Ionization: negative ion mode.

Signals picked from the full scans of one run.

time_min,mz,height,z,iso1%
2.94,358.032,1.9e1,-,-
2.94,464.062,7.1e0,-,-
2.94,100.937,5.1e0,-,-
2.95,162.986,1.0e1,-,-
2.95,151.923,5.1e0,-,-
2.95,1348.404,2.0e0,-,-
2.97,780.115,2.8e1,-,-
2.97,183.017,1.8e1,-,-
2.97,174.872,4.1e0,-,-
2.97,547.173,3.0e0,-,-
2.99,117.939,8.3e0,-,-
2.99,148.898,2.0e0,-,-
3.00,565.061,2.2e1,-,-
3.01,100.930,5.0e0,-,-
3.02,1153.403,2.4e1,1,58
3.02,453.033,2.0e0,-,-
3.03,134.989,9.1e0,-,-
3.03,121.030,7.0e0,-,-
3.03,992.341,3.0e0,-,-
3.04,116.928,2.7e1,-,-
3.04,600.091,4.1e0,-,-
3.04,122.893,2.0e0,-,-
3.07,496.108,3.0e0,-,-
3.08,115.920,4.1e0,-,-
3.08,101.946,4.1e0,-,-
3.08,195.918,2.0e0,-,-
3.09,146.941,9.8e0,-,-
3.10,206.972,1.2e1,-,-
3.10,161.045,5.1e0,-,-
3.10,146.893,4.1e0,-,-
3.10,671.221,3.0e0,-,-
3.12,611.158,1.3e1,-,-
3.12,162.984,1.1e1,-,-
3.12,173.870,8.7e0,-,-
3.12,161.893,3.0e0,-,-
3.12,175.066,3.0e0,-,-
3.13,306.076,2.0e1,-,-
3.14,600.078,7.1e0,-,-
3.14,174.876,5.1e0,-,-
3.15,134.987,1.0e1,-,-
3.15,160.895,4.1e0,-,-
3.16,101.021,9.1e0,-,-
3.18,183.017,1.4e1,-,-
3.19,1473.526,3.0e1,-,-
3.19,190.934,4.1e0,-,-
3.19,150.911,3.0e0,-,-
3.21,109.030,3.1e1,-,-
3.21,401.986,2.6e1,-,-
3.21,117.930,4.1e0,-,-
3.21,471.112,3.2e1,-,-
3.21,108.023,3.2e1,-,-
3.21,710.096,1.7e1,-,-
3.21,542.062,1.4e1,-,-
3.22,191.035,2.6e1,-,-
3.23,337.098,8.1e0,-,-
3.24,102.953,1.5e1,-,-
3.26,193.051,3.5e1,-,-
3.26,102.949,1.6e1,-,-
3.26,162.985,9.1e0,-,-
3.28,222.076,1.2e1,-,-
3.29,152.899,6.1e0,-,-
3.31,344.068,2.5e1,-,-
3.32,145.931,6.1e0,-,-
3.34,1794.644,1.0e1,-,-
3.34,1617.524,7.1e0,-,-
3.35,277.123,1.5e1,-,-
3.36,116.928,3.3e1,-,-
3.36,102.952,1.3e1,-,-
3.37,624.200,1.1e1,-,-
3.37,785.146,9.1e0,-,-
3.39,209.046,1.2e1,-,-
3.40,248.851,4.2e1,-,-
3.40,517.982,4.1e1,-,-
3.40,194.928,2.1e1,-,-
3.41,345.910,2.5e1,-,-
3.41,115.923,1.4e1,-,-
3.42,453.052,4.2e1,-,-
3.42,390.075,3.2e1,-,-
3.42,898.120,2.2e1,-,-
3.42,420.010,1.8e1,-,-
3.42,358.042,1.1e1,-,-
3.42,549.976,1.1e1,-,-
3.42,785.187,8.1e0,-,-
3.43,548.980,1.4e1,-,-
3.43,784.149,3.0e1,-,-
3.43,397.992,2.0e1,-,-
3.44,1161.302,9.1e0,-,-
3.45,769.198,3.7e1,-,-
3.45,516.042,2.1e1,-,-
3.47,399.108,4.1e0,-,-
3.48,547.157,1.0e1,-,-
3.48,134.870,3.0e0,-,-
3.49,134.988,1.6e1,-,-
3.49,837.064,7.1e0,-,-
3.50,267.086,3.0e1,-,-
3.50,247.073,2.8e1,-,-
3.50,150.909,4.1e0,-,-
3.50,160.898,3.0e0,-,-
3.52,193.044,7.1e0,-,-
3.53,1216.923,2.3e1,-,-
3.53,156.887,3.0e0,-,-
3.56,1216.395,1.3e1,-,-
3.57,116.927,2.9e1,-,-
3.57,102.949,2.2e1,-,-
3.57,1217.416,1.4e1,-,-
3.57,854.109,1.2e1,-,-
3.57,178.842,4.1e0,-,-
3.58,551.159,8.1e0,-,-
3.59,493.101,9.1e0,-,-
3.59,132.870,4.1e0,-,-
3.59,610.153,2.9e1,-,-
3.59,111.009,9.6e0,-,-
3.59,119.046,6.1e0,-,-
3.59,452.031,4.3e0,-,-
3.60,175.062,2.1e1,-,-
3.61,351.121,4.2e1,-,-
3.61,173.874,4.1e0,-,-
3.62,306.077,6.6e0,-,-
3.63,450.045,1.2e1,-,-
3.63,134.991,1.0e1,-,-
3.63,117.936,5.1e0,-,-
3.63,144.939,4.1e0,-,-
3.64,784.136,2.2e1,-,-
3.68,205.061,8.1e0,-,-
3.69,683.250,4.1e1,-,-
3.71,510.105,3.1e1,-,-
3.72,103.922,9.1e0,-,-
3.72,178.975,6.1e0,-,-
3.72,176.842,4.6e0,-,-
3.73,841.129,3.3e1,-,-
3.74,183.015,1.8e1,-,-
3.74,888.120,1.5e1,-,-
3.74,843.147,1.4e1,-,-
3.75,593.142,4.2e1,-,-
3.75,858.144,2.7e1,-,-
3.75,836.145,1.6e1,-,-
3.75,101.025,9.3e0,-,-
3.75,115.918,7.1e0,-,-
3.76,161.045,2.4e1,-,-
3.77,784.161,2.1e1,-,-
3.79,206.974,1.2e1,-,-
3.80,183.019,1.3e1,-,-
3.82,389.124,2.6e1,-,-
3.82,117.929,6.1e0,-,-
3.83,646.985,2.0e1,-,-
3.83,868.161,1.6e1,-,-
3.83,162.989,1.1e1,-,-
3.84,417.108,3.0e1,-,-
3.84,401.111,2.5e1,-,-
3.84,281.068,5.1e0,-,-
3.85,453.103,3.8e1,-,-
3.85,266.080,2.9e1,-,-
3.85,439.035,2.9e1,-,-
3.85,1649.348,2.4e1,-,-
3.85,535.030,2.3e1,-,-
3.85,520.008,2.2e1,-,-
3.85,193.053,1.9e1,-,-
3.85,991.231,1.1e1,-,-
3.85,415.090,9.7e0,-,-
3.85,859.112,9.1e0,-,-
3.86,455.089,1.7e1,-,-
3.86,534.060,1.5e1,-,-
3.88,521.170,3.1e1,-,-
3.90,608.152,7.1e0,-,-
3.91,183.014,1.7e1,-,-
3.91,100.931,6.6e0,-,-
3.92,879.182,4.1e1,-,-
3.92,345.916,2.2e1,-,-
3.92,993.086,3.3e1,-,-
3.92,512.060,2.7e1,-,-
3.92,857.164,1.9e1,-,-
3.92,433.215,1.8e1,-,-
3.92,889.218,9.2e0,-,-
3.93,519.034,3.6e1,-,-
3.93,515.020,1.9e1,-,-
3.93,771.193,1.8e1,-,-
3.94,499.054,3.5e1,-,-
3.94,532.976,1.8e1,-,-
3.96,102.951,1.6e1,-,-
3.97,739.212,3.9e1,-,-
3.97,916.104,3.8e1,-,-
3.97,607.156,4.1e1,-,-
3.97,739.202,3.6e1,-,-
3.97,862.139,2.6e1,-,-
3.97,662.234,1.2e1,-,-
3.97,707.090,1.1e1,-,-
3.98,709.079,2.2e1,-,-
3.98,456.065,1.8e1,-,-
3.98,593.143,1.6e1,-,-
3.98,165.055,1.4e1,-,-
3.98,565.170,8.1e0,-,-
3.99,121.032,2.5e1,-,-
3.99,326.103,1.6e1,-,-
3.99,555.990,9.1e0,-,-
4.00,428.010,2.7e1,-,-
4.02,153.094,3.9e1,-,-
4.02,447.047,1.9e1,-,-
4.02,697.185,8.7e0,-,-
4.02,830.316,7.1e0,-,-
4.03,486.118,3.7e1,-,-
4.03,101.024,1.6e1,-,-
4.03,113.019,7.0e0,-,-
4.03,650.096,4.1e1,-,-
4.04,879.331,1.6e1,-,-
4.04,604.095,1.3e1,-,-
4.05,358.023,9.7e0,-,-
4.06,119.000,6.6e0,-,-
4.08,748.256,1.2e1,-,-
4.11,673.193,1.5e1,-,-
4.11,173.867,6.1e0,-,-
4.12,102.948,1.8e1,-,-
4.12,183.013,1.4e1,-,-
4.13,112.988,8.1e0,-,-
4.14,433.206,1.8e1,-,-
4.14,431.184,1.6e1,-,-
4.14,162.985,1.5e1,-,-
4.14,174.882,7.1e0,-,-
4.14,118.995,5.1e0,-,-
4.15,567.646,7.1e0,-,-
4.15,161.041,6.5e0,-,-
4.15,375.203,4.1e0,-,-
4.16,1342.346,3.5e1,-,-
4.16,552.180,2.3e1,-,-
4.17,422.011,8.1e0,-,-
4.17,132.869,4.1e0,-,-
4.18,756.201,2.6e1,-,-
4.18,134.985,9.1e0,-,-
4.19,659.132,2.8e1,-,-
4.19,659.115,1.9e1,-,-
4.19,103.921,1.0e1,-,-
4.19,138.021,8.1e0,-,-
4.20,149.027,1.5e1,-,-
4.20,146.934,8.1e0,-,-
4.20,164.010,7.3e0,-,-
4.21,770.226,2.0e1,-,-
4.21,118.990,5.1e0,-,-
4.22,223.063,1.0e1,-,-
4.23,117.929,6.9e0,-,-
4.23,173.873,6.7e0,-,-
4.24,162.894,5.1e0,-,-
4.25,792.000,2.8e1,-,-
4.25,650.079,1.3e1,-,-
4.26,467.016,3.1e1,-,-
4.26,385.116,1.5e1,-,-
4.26,700.065,1.3e1,-,-
4.26,827.290,1.0e1,-,-
4.26,801.328,7.4e0,-,-
4.27,656.142,3.7e1,-,-
4.27,619.606,1.3e1,-,-
4.27,689.092,5.6e0,-,-
4.28,335.046,3.9e1,-,-
4.28,101.024,3.4e1,-,-
4.28,336.052,1.6e1,-,-
4.29,161.046,3.4e1,-,-
4.29,391.085,2.6e1,-,-
4.29,113.023,2.0e1,-,-
4.29,668.212,1.0e1,-,-
4.33,518.167,4.2e1,-,-
4.33,535.200,2.9e1,-,-
4.33,178.977,7.1e0,-,-
4.35,725.227,1.1e1,-,-
4.35,726.195,4.1e0,-,-
4.36,103.922,1.0e1,-,-
4.36,775.038,3.0e0,-,-
4.37,852.147,1.8e1,-,-
4.37,778.235,9.2e0,-,-
4.38,441.283,2.8e1,-,-
4.39,524.228,1.3e1,-,-
4.40,102.950,1.8e1,-,-
4.40,501.160,1.4e1,-,-
4.41,361.162,2.0e1,-,-
4.42,817.291,5.1e0,-,-
4.42,565.019,4.1e0,-,-
4.43,581.192,3.4e1,-,-
4.43,146.943,1.1e1,-,-
4.44,620.122,2.7e1,-,-
4.44,680.112,1.7e1,-,-
4.45,134.989,1.6e1,-,-
4.45,741.214,1.2e1,-,-
4.47,611.178,7.1e0,-,-
4.47,117.932,6.8e0,-,-
4.47,828.306,2.1e1,-,-
4.47,510.199,1.4e1,-,-
4.47,103.920,1.1e1,-,-
4.48,206.974,8.1e0,-,-
4.49,102.948,2.1e1,-,-
4.49,112.988,6.1e0,-,-
4.51,152.897,2.9e1,-,-
4.51,547.027,2.6e1,-,-
4.51,560.024,2.4e1,-,-
4.52,549.004,1.6e1,-,-
4.52,545.988,1.6e1,-,-
4.52,135.973,8.1e0,-,-
4.52,1009.050,2.8e1,-,-
4.52,332.021,2.3e1,-,-
4.52,561.022,1.5e1,-,-
4.53,529.984,2.5e1,-,-
4.55,137.008,4.1e1,-,-
4.56,474.161,5.2e0,-,-
4.57,512.043,3.3e1,-,-
4.57,528.120,2.7e1,-,-
4.57,501.155,2.5e1,-,-
4.58,146.938,6.9e0,-,-
4.60,613.131,3.9e1,-,-
4.60,693.119,3.0e1,-,-
4.60,576.117,1.1e1,-,-
4.61,722.079,2.6e1,-,-
4.61,647.137,2.0e1,-,-
4.61,718.088,1.8e1,-,-
4.62,695.095,3.1e1,-,-
4.62,183.017,1.9e1,-,-
4.62,721.049,9.1e0,-,-
4.63,776.992,1.4e1,-,-
4.63,714.048,7.1e0,-,-
4.63,713.044,5.0e0,-,-
4.63,908.321,1.0e1,-,-
4.63,953.319,4.1e0,-,-
4.64,1049.333,1.2e1,-,-
4.64,729.233,9.1e0,-,-
4.65,206.084,1.1e1,-,-
4.67,608.168,1.8e1,-,-
4.67,178.983,8.1e0,-,-
4.67,978.285,4.1e0,-,-
4.69,206.976,1.2e1,-,-
4.69,103.919,9.1e0,-,-
4.69,360.155,2.2e1,-,-
4.69,753.220,1.1e1,-,-
4.69,481.067,1.1e1,-,-
4.69,478.069,8.1e0,-,-
4.70,103.924,1.2e1,-,-
4.71,419.137,1.9e1,-,-
4.71,748.256,8.1e0,-,-
4.71,123.906,4.1e0,-,-
4.72,782.310,2.7e1,-,-
4.72,824.151,1.3e1,-,-
4.73,510.196,1.2e1,-,-
4.73,813.270,9.1e0,-,-
4.74,102.951,1.9e1,-,-
4.74,114.937,6.5e0,-,-
4.75,115.923,1.2e1,-,-
4.76,816.220,7.1e0,-,-
4.78,977.292,1.6e1,-,-
4.78,161.047,1.6e1,-,-
4.79,353.100,3.0e1,-,-
4.79,524.049,7.1e0,-,-
4.79,552.041,3.6e1,-,-
4.79,558.076,2.8e1,-,-
4.79,859.258,1.8e1,-,-
4.79,101.025,1.6e1,-,-
4.79,195.063,1.6e1,-,-
4.79,632.099,1.3e1,-,-
4.79,113.025,1.1e1,-,-
4.79,920.285,7.0e0,-,-
4.80,559.066,2.5e1,-,-
4.80,612.045,1.9e1,-,-
4.80,860.250,1.6e1,-,-
4.80,807.290,1.5e1,-,-
4.81,602.138,1.4e1,-,-
4.82,753.230,3.3e1,-,-
4.82,585.203,2.8e1,-,-
4.82,887.242,7.0e0,-,-
4.83,665.169,6.7e0,-,-
4.84,102.950,2.3e1,-,-
4.84,173.864,6.1e0,-,-
4.85,103.920,1.5e1,-,-
4.85,134.988,1.1e1,-,-
4.85,778.270,7.1e0,-,-
4.85,183.016,1.5e1,-,-
4.85,178.984,7.9e0,-,-
4.86,578.167,1.0e1,-,-
4.87,898.127,2.3e1,-,-
4.89,390.138,1.8e1,-,-
4.90,764.059,4.1e1,-,-
4.90,1077.151,3.9e1,-,-
4.90,1806.208,2.8e1,-,-
4.90,115.922,2.5e1,-,-
4.90,355.080,2.4e1,-,-
4.90,206.095,1.6e1,-,-
4.90,121.030,1.6e1,-,-
4.91,740.067,3.9e1,-,-
4.91,1465.143,3.6e1,-,-
4.91,749.075,3.4e1,-,-
4.91,650.177,3.3e1,-,-
4.91,1058.185,3.1e1,-,-
4.91,833.001,3.0e1,-,-
4.91,745.068,2.6e1,-,-
4.91,1412.178,2.5e1,-,-
4.91,420.977,1.8e1,-,-
4.91,746.038,1.6e1,-,-
4.91,1408.222,1.2e1,-,-
4.91,424.004,1.0e1,-,-
4.91,1126.073,4.2e1,-,-
4.91,342.116,4.2e1,-,-
4.91,562.120,4.1e1,-,-
4.91,238.055,3.6e1,-,-
4.91,480.010,3.4e1,-,-
4.91,1467.133,2.9e1,-,-
4.91,563.139,2.7e1,-,-
4.91,203.073,2.5e1,-,-
4.91,700.113,2.2e1,-,-
